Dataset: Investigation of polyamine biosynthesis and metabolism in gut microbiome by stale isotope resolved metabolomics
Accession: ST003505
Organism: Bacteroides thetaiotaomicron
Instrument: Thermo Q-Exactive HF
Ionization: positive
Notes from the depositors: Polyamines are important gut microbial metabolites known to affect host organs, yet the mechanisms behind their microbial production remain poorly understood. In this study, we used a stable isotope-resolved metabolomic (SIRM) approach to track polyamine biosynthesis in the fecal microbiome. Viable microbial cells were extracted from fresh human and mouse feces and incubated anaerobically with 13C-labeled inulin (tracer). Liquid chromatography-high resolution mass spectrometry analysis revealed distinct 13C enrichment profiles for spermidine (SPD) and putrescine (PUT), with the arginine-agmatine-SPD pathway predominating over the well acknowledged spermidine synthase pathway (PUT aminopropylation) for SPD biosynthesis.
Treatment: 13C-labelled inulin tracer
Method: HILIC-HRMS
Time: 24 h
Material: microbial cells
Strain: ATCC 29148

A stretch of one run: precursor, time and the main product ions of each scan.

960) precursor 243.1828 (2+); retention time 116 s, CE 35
| Product m/z | norm. int. |
| ---: | ---: |
| 81.0705 | 12 |
| 102.0918 | 100 |
| 123.1170 | 44 |
| 143.0941 | 15 |
| 193.1386 | 85 |
| 193.6402 | 20 |
| 202.1074 | 33 |
| 243.1830 | 78 |
| 302.1962 | 52 |
| 345.2386 | 23 |

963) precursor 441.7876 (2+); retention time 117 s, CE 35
| Product m/z | norm. int. |
| ---: | ---: |
| 102.0917 | 59 |
| 123.1170 | 62 |
| 159.0652 | 28 |
| 184.1333 | 35 |
| 202.1074 | 74 |
| 216.1231 | 100 |
| 229.1547 | 39 |
| 284.6832 | 35 |
| 334.7274 | 67 |
| 441.7878 | 66 |

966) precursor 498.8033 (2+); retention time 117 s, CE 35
| Product m/z | norm. int. |
| ---: | ---: |
| 84.0814 | 19 |
| 89.0602 | 14 |
| 123.1171 | 45 |
| 159.0652 | 22 |
| 202.1074 | 53 |
| 216.1231 | 100 |
| 284.6832 | 24 |
| 285.1816 | 15 |
| 391.7433 | 34 |
| 392.2447 | 14 |

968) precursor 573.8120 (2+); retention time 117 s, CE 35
| Product m/z | norm. int. |
| ---: | ---: |
| 123.1171 | 31 |
| 159.0652 | 69 |
| 171.1493 | 36 |
| 215.1391 | 51 |
| 216.1231 | 100 |
| 360.1653 | 75 |
| 474.7436 | 72 |
| 475.2453 | 37 |
| 851.4272 | 50 |
| 948.4797 | 28 |

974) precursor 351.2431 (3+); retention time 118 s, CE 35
| Product m/z | norm. int. |
| ---: | ---: |
| 81.0705 | 27 |
| 102.0918 | 42 |
| 123.1171 | 72 |
| 143.0942 | 49 |
| 159.0653 | 50 |
| 184.1334 | 25 |
| 193.1386 | 46 |
| 202.1075 | 100 |
| 284.6834 | 23 |
| 317.8805 | 26 |

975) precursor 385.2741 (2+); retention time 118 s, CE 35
| Product m/z | norm. int. |
| ---: | ---: |
| 102.0918 | 100 |
| 123.1171 | 44 |
| 184.1334 | 22 |
| 184.1697 | 20 |
| 202.1074 | 51 |
| 234.1776 | 24 |
| 284.1856 | 18 |
| 295.2016 | 26 |
| 334.7275 | 40 |
| 385.2723 | 50 |

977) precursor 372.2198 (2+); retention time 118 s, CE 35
| Product m/z | norm. int. |
| ---: | ---: |
| 102.0918 | 24 |
| 111.0445 | 21 |
| 123.1171 | 37 |
| 143.0942 | 34 |
| 155.0703 | 47 |
| 159.0654 | 17 |
| 173.0810 | 100 |
| 202.1075 | 39 |
| 216.1232 | 36 |
| 265.1596 | 30 |

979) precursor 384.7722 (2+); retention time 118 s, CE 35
| Product m/z | norm. int. |
| ---: | ---: |
| 70.0658 | 25 |
| 102.0918 | 100 |
| 123.1171 | 43 |
| 143.0942 | 20 |
| 184.1335 | 20 |
| 202.1075 | 57 |
| 284.6833 | 19 |
| 295.2018 | 35 |
| 334.7276 | 44 |
| 384.7720 | 81 |

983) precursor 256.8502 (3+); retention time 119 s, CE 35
| Product m/z | norm. int. |
| ---: | ---: |
| 69.0706 | 27 |
| 81.0705 | 39 |
| 97.1017 | 36 |
| 102.0918 | 100 |
| 123.1171 | 79 |
| 143.0942 | 54 |
| 193.1389 | 63 |
| 202.1075 | 74 |
| 302.1964 | 68 |
| 345.2378 | 30 |

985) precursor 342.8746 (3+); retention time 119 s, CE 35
| Product m/z | norm. int. |
| ---: | ---: |
| 86.0970 | 40 |
| 102.0919 | 21 |
| 116.0709 | 83 |
| 123.1171 | 67 |
| 143.0942 | 62 |
| 145.0495 | 28 |
| 202.1074 | 73 |
| 216.1231 | 33 |
| 229.1548 | 100 |
| 243.1466 | 22 |

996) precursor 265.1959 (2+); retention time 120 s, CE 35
| Product m/z | norm. int. |
| ---: | ---: |
| 102.0918 | 93 |
| 123.1171 | 69 |
| 146.1176 | 59 |
| 193.1388 | 43 |
| 202.1074 | 34 |
| 215.1518 | 63 |
| 265.1960 | 100 |
| 302.1961 | 17 |
| 346.2225 | 50 |
| 389.2647 | 20 |

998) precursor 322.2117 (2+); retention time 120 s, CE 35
| Product m/z | norm. int. |
| ---: | ---: |
| 102.0918 | 64 |
| 123.1170 | 100 |
| 143.0941 | 52 |
| 165.1071 | 50 |
| 202.1074 | 65 |
| 215.1517 | 95 |
| 216.1230 | 73 |
| 246.1337 | 38 |
| 299.0618 | 47 |
| 322.2119 | 65 |

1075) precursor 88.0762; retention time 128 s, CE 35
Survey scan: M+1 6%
| Product m/z | norm. int. |
| ---: | ---: |
| 70.0659 | 2 |
| 88.0762 | 100 |

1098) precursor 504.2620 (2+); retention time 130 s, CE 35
| Product m/z | norm. int. |
| ---: | ---: |
| 70.0658 | 100 |
| 72.0815 | 29 |
| 86.0970 | 36 |
| 127.0868 | 31 |
| 129.1025 | 49 |
| 155.0817 | 32 |
| 171.0765 | 26 |
| 187.1078 | 73 |
| 229.1545 | 16 |
| 244.1292 | 73 |

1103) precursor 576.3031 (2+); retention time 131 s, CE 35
| Product m/z | norm. int. |
| ---: | ---: |
| 110.0716 | 73 |
| 183.1492 | 70 |
| 211.1441 | 76 |
| 217.1183 | 82 |
| 223.1553 | 67 |
| 235.1188 | 45 |
| 251.1502 | 81 |
| 266.1246 | 34 |
| 314.1708 | 100 |
| 326.2072 | 40 |

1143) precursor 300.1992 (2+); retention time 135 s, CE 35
| Product m/z | norm. int. |
| ---: | ---: |
| 70.0658 | 60 |
| 86.0970 | 42 |
| 102.0918 | 50 |
| 123.1171 | 57 |
| 127.0868 | 79 |
| 143.0942 | 46 |
| 155.0815 | 78 |
| 193.1386 | 100 |
| 202.1074 | 56 |
| 216.1231 | 65 |

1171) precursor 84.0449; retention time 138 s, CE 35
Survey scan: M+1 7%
| Product m/z | norm. int. |
| ---: | ---: |
| 56.0502 | 38 |
| 79.9449 | 4 |
| 84.0450 | 100 |

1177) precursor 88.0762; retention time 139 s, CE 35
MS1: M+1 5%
| Product m/z | norm. int. |
| ---: | ---: |
| 55.0550 | 1 |
| 70.0658 | 3 |
| 80.0046 | 1 |
| 84.0668 | 1 |
| 88.0762 | 100 |

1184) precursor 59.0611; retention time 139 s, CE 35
| Product m/z | norm. int. |
| ---: | ---: |
| 50.4950 | 1 |
| 56.6802 | 1 |
| 59.0611 | 100 |

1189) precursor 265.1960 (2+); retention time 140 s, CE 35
| Product m/z | norm. int. |
| ---: | ---: |
| 69.0705 | 31 |
| 72.0814 | 49 |
| 81.0706 | 35 |
| 102.0918 | 100 |
| 120.0809 | 65 |
| 123.1171 | 54 |
| 146.1178 | 37 |
| 215.1515 | 44 |
| 265.1959 | 72 |
| 346.2224 | 52 |

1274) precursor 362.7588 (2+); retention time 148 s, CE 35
| Product m/z | norm. int. |
| ---: | ---: |
| 81.0704 | 33 |
| 102.0917 | 75 |
| 123.1170 | 74 |
| 155.0703 | 46 |
| 173.0808 | 38 |
| 202.1074 | 100 |
| 256.2633 | 37 |
| 300.2896 | 68 |
| 345.1543 | 86 |
| 362.7589 | 48 |

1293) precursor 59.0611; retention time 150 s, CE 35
| Product m/z | norm. int. |
| ---: | ---: |
| 53.0824 | 1 |
| 54.9224 | 1 |
| 55.9828 | 1 |
| 59.0611 | 100 |

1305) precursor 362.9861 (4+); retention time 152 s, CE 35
| Product m/z | norm. int. |
| ---: | ---: |
| 102.0917 | 54 |
| 123.1170 | 64 |
| 143.0940 | 38 |
| 155.0703 | 30 |
| 202.1074 | 100 |
| 256.2636 | 33 |
| 283.2630 | 27 |
| 300.2897 | 51 |
| 340.3209 | 32 |
| 345.1541 | 93 |

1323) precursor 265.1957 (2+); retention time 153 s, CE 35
| Product m/z | norm. int. |
| ---: | ---: |
| 70.0658 | 28 |
| 72.0814 | 30 |
| 81.0703 | 29 |
| 95.0858 | 27 |
| 102.0918 | 100 |
| 120.0810 | 68 |
| 123.1170 | 64 |
| 215.1517 | 49 |
| 265.1956 | 67 |
| 346.2227 | 39 |

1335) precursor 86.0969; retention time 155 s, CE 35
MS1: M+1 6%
| Product m/z | norm. int. |
| ---: | ---: |
| 53.0030 | 11 |
| 58.0660 | 7 |
| 69.0343 | 9 |
| 69.0706 | 20 |
| 86.0970 | 100 |

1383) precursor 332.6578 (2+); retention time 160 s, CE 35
| Product m/z | norm. int. |
| ---: | ---: |
| 81.0705 | 43 |
| 86.0970 | 100 |
| 123.1170 | 71 |
| 132.1020 | 71 |
| 143.0942 | 73 |
| 156.0769 | 61 |
| 173.1283 | 50 |
| 202.1073 | 95 |
| 216.1233 | 62 |
| 237.1231 | 42 |

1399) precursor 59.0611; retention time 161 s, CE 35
| Product m/z | norm. int. |
| ---: | ---: |
| 59.0612 | 100 |

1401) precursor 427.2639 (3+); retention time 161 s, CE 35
| Product m/z | norm. int. |
| ---: | ---: |
| 123.1171 | 69 |
| 143.0942 | 44 |
| 145.0495 | 27 |
| 184.1334 | 26 |
| 202.1074 | 100 |
| 215.1393 | 27 |
| 216.1231 | 79 |
| 229.0014 | 34 |
| 250.1543 | 31 |
| 284.6833 | 24 |

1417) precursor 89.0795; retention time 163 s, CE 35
| Product m/z | norm. int. |
| ---: | ---: |
| 70.0657 | 33 |
| 72.0451 | 26 |
| 72.0815 | 30 |
| 89.0796 | 100 |

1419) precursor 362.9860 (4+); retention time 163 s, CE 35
| Product m/z | norm. int. |
| ---: | ---: |
| 102.0917 | 45 |
| 123.1170 | 66 |
| 143.0942 | 35 |
| 155.0704 | 24 |
| 202.1074 | 100 |
| 256.2634 | 23 |
| 300.2897 | 42 |
| 312.7143 | 27 |
| 340.3211 | 25 |
| 345.1541 | 77 |

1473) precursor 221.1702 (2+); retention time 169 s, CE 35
| Product m/z | norm. int. |
| ---: | ---: |
| 58.0659 | 46 |
| 102.0918 | 43 |
| 123.1170 | 47 |
| 140.1432 | 28 |
| 171.1255 | 100 |
| 176.1071 | 34 |
| 202.1074 | 30 |
| 221.1699 | 77 |
| 258.1702 | 51 |
| 301.2120 | 18 |

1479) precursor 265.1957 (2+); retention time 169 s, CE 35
| Product m/z | norm. int. |
| ---: | ---: |
| 72.0815 | 63 |
| 81.0704 | 54 |
| 102.0918 | 100 |
| 120.0811 | 92 |
| 123.1170 | 61 |
| 159.0805 | 50 |
| 166.0534 | 38 |
| 215.1519 | 40 |
| 265.1959 | 82 |
| 346.2231 | 52 |

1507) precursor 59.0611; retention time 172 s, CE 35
| Product m/z | norm. int. |
| ---: | ---: |
| 50.9781 | 1 |
| 59.0611 | 100 |

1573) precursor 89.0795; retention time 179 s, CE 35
| Product m/z | norm. int. |
| ---: | ---: |
| 55.0550 | 8 |
| 70.0658 | 30 |
| 72.0452 | 15 |
| 72.0815 | 35 |
| 89.0796 | 100 |

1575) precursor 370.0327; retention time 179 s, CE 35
| Product m/z | norm. int. |
| ---: | ---: |
| 143.0942 | 43 |
| 145.0496 | 21 |
| 156.0769 | 13 |
| 184.1333 | 19 |
| 202.1075 | 100 |
| 216.1232 | 29 |
| 245.1497 | 14 |
| 250.1541 | 15 |
| 284.1859 | 14 |
| 284.6834 | 22 |

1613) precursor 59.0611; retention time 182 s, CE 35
| Product m/z | norm. int. |
| ---: | ---: |
| 59.0352 | 1 |
| 59.0611 | 100 |

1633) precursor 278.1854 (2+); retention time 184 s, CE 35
| Product m/z | norm. int. |
| ---: | ---: |
| 58.0659 | 29 |
| 123.1171 | 39 |
| 149.0234 | 72 |
| 159.0653 | 15 |
| 171.1254 | 100 |
| 171.6273 | 15 |
| 202.1074 | 35 |
| 216.1231 | 29 |
| 258.1702 | 29 |
| 278.1858 | 17 |

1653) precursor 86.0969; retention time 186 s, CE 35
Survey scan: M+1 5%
| Product m/z | norm. int. |
| ---: | ---: |
| 57.0581 | 19 |
| 69.0342 | 10 |
| 69.0706 | 63 |
| 86.0969 | 100 |

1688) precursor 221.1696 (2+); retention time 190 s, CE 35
| Product m/z | norm. int. |
| ---: | ---: |
| 58.0659 | 56 |
| 102.0917 | 72 |
| 123.1170 | 74 |
| 140.1433 | 47 |
| 171.1253 | 100 |
| 202.1072 | 47 |
| 221.1697 | 89 |
| 258.1699 | 82 |
| 301.2122 | 23 |
| 302.1966 | 23 |

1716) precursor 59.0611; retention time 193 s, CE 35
| Product m/z | norm. int. |
| ---: | ---: |
| 59.0611 | 100 |

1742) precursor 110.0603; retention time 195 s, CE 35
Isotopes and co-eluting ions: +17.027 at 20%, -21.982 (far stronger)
| Product m/z | norm. int. |
| ---: | ---: |
| 54.0232 | 1 |
| 60.0271 | 1 |
| 64.0826 | 2 |
| 70.0658 | 5 |
| 71.0001 | 1 |
| 82.0531 | 2 |
| 82.0656 | 2 |
| 83.0609 | 4 |
| 93.0452 | 6 |
| 110.0604 | 100 |

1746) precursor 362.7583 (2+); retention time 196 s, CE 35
| Product m/z | norm. int. |
| ---: | ---: |
| 58.0659 | 38 |
| 69.0342 | 35 |
| 81.0705 | 37 |
| 102.0918 | 72 |
| 123.1171 | 70 |
| 145.0496 | 31 |
| 202.1074 | 100 |
| 300.2895 | 58 |
| 312.7144 | 39 |
| 362.7585 | 76 |

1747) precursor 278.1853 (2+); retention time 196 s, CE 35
| Product m/z | norm. int. |
| ---: | ---: |
| 58.0659 | 26 |
| 81.0705 | 14 |
| 123.1171 | 30 |
| 149.0234 | 100 |
| 171.1254 | 90 |
| 171.6273 | 13 |
| 202.1074 | 33 |
| 216.1232 | 26 |
| 258.1701 | 28 |
| 278.1855 | 16 |

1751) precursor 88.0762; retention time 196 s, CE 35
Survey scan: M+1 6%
| Product m/z | norm. int. |
| ---: | ---: |
| 55.0549 | 1 |
| 59.0883 | 1 |
| 70.0659 | 4 |
| 88.0762 | 100 |

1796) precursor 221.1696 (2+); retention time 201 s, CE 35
| Product m/z | norm. int. |
| ---: | ---: |
| 58.0659 | 54 |
| 81.0705 | 19 |
| 102.0918 | 72 |
| 123.1171 | 66 |
| 140.1434 | 38 |
| 171.1254 | 100 |
| 202.1073 | 41 |
| 221.1697 | 79 |
| 258.1700 | 71 |
| 301.2122 | 24 |

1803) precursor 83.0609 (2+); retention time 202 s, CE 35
| Product m/z | norm. int. |
| ---: | ---: |
| 54.1153 | 2 |
| 56.0503 | 5 |
| 56.1017 | 2 |
| 56.1821 | 2 |
| 58.2352 | 2 |
| 58.2718 | 2 |
| 62.7570 | 2 |
| 83.0610 | 100 |
| 121.8000 | 2 |
| 147.8244 | 2 |

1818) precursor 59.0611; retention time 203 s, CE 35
| Product m/z | norm. int. |
| ---: | ---: |
| 59.0611 | 100 |

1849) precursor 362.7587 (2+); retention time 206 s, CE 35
| Product m/z | norm. int. |
| ---: | ---: |
| 58.0659 | 38 |
| 69.0341 | 42 |
| 102.0918 | 95 |
| 123.1170 | 60 |
| 140.1434 | 34 |
| 202.1073 | 95 |
| 256.2634 | 34 |
| 300.2898 | 81 |
| 312.7143 | 29 |
| 362.7588 | 100 |

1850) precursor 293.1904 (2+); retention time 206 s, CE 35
| Product m/z | norm. int. |
| ---: | ---: |
| 58.0659 | 41 |
| 70.3972 | 24 |
| 81.0704 | 26 |
| 102.0916 | 44 |
| 123.1170 | 61 |
| 140.1437 | 27 |
| 171.1254 | 100 |
| 182.0815 | 28 |
| 202.1076 | 51 |
| 258.1699 | 35 |

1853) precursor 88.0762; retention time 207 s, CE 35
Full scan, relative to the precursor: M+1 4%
| Product m/z | norm. int. |
| ---: | ---: |
| 70.0658 | 6 |
| 82.9184 | 1 |
| 83.8673 | 1 |
| 84.1038 | 1 |
| 88.0762 | 100 |

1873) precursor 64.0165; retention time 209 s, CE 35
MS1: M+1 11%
| Product m/z | norm. int. |
| ---: | ---: |
| 51.8995 | 70 |
| 59.6732 | 79 |
| 61.0895 | 100 |

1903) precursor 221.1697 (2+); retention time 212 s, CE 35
| Product m/z | norm. int. |
| ---: | ---: |
| 58.0659 | 49 |
| 87.0445 | 28 |
| 102.0918 | 75 |
| 123.1171 | 68 |
| 140.1434 | 40 |
| 171.1254 | 88 |
| 202.1073 | 38 |
| 221.1696 | 100 |
| 258.1700 | 78 |
| 302.1970 | 25 |

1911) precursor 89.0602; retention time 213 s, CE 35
| Product m/z | norm. int. |
| ---: | ---: |
| 70.0658 | 100 |
| 72.0450 | 31 |
| 72.0817 | 22 |
| 76.8979 | 25 |

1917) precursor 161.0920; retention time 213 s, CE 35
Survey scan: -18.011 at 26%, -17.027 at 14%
| Product m/z | norm. int. |
| ---: | ---: |
| 60.0815 | 42 |
| 64.9053 | 37 |
| 75.9638 | 37 |
| 84.0451 | 47 |
| 88.0221 | 50 |
| 90.0555 | 100 |
| 103.0393 | 75 |
| 113.8458 | 36 |
| 115.0866 | 38 |
| 144.0656 | 57 |

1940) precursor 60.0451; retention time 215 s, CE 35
| Product m/z | norm. int. |
| ---: | ---: |
| 54.4806 | 2 |
| 55.8896 | 2 |
| 56.5829 | 2 |
| 56.6933 | 2 |
| 60.0451 | 100 |

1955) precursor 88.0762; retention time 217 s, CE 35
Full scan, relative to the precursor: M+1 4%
| Product m/z | norm. int. |
| ---: | ---: |
| 54.9608 | 1 |
| 62.9176 | 1 |
| 70.0658 | 5 |
| 76.9335 | 1 |
| 88.0762 | 100 |

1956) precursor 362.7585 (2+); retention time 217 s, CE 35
| Product m/z | norm. int. |
| ---: | ---: |
| 58.0659 | 29 |
| 69.0342 | 33 |
| 102.0918 | 79 |
| 123.1170 | 51 |
| 202.1076 | 53 |
| 256.2639 | 29 |
| 300.2899 | 66 |
| 304.8699 | 32 |
| 312.7147 | 29 |
| 362.7589 | 100 |

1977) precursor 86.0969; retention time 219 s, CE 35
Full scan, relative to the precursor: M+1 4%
| Product m/z | norm. int. |
| ---: | ---: |
| 57.0581 | 15 |
| 58.0658 | 16 |
| 69.0343 | 50 |
| 69.0706 | 62 |
| 86.0970 | 100 |

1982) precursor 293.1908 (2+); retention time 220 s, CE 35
| Product m/z | norm. int. |
| ---: | ---: |
| 58.0659 | 67 |
| 81.0704 | 56 |
| 102.0919 | 100 |
| 120.0812 | 50 |
| 123.1171 | 93 |
| 140.1435 | 47 |
| 145.0495 | 35 |
| 171.1257 | 90 |
| 243.1465 | 43 |
| 293.1907 | 82 |

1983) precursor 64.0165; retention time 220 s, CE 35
| Product m/z | norm. int. |
| ---: | ---: |
| 51.5750 | 74 |
| 54.0464 | 64 |
| 55.9778 | 70 |
| 56.0293 | 75 |
| 58.0464 | 71 |
| 60.0143 | 100 |
| 60.3391 | 89 |
| 60.3416 | 71 |
| 60.3438 | 80 |
| 60.3646 | 70 |
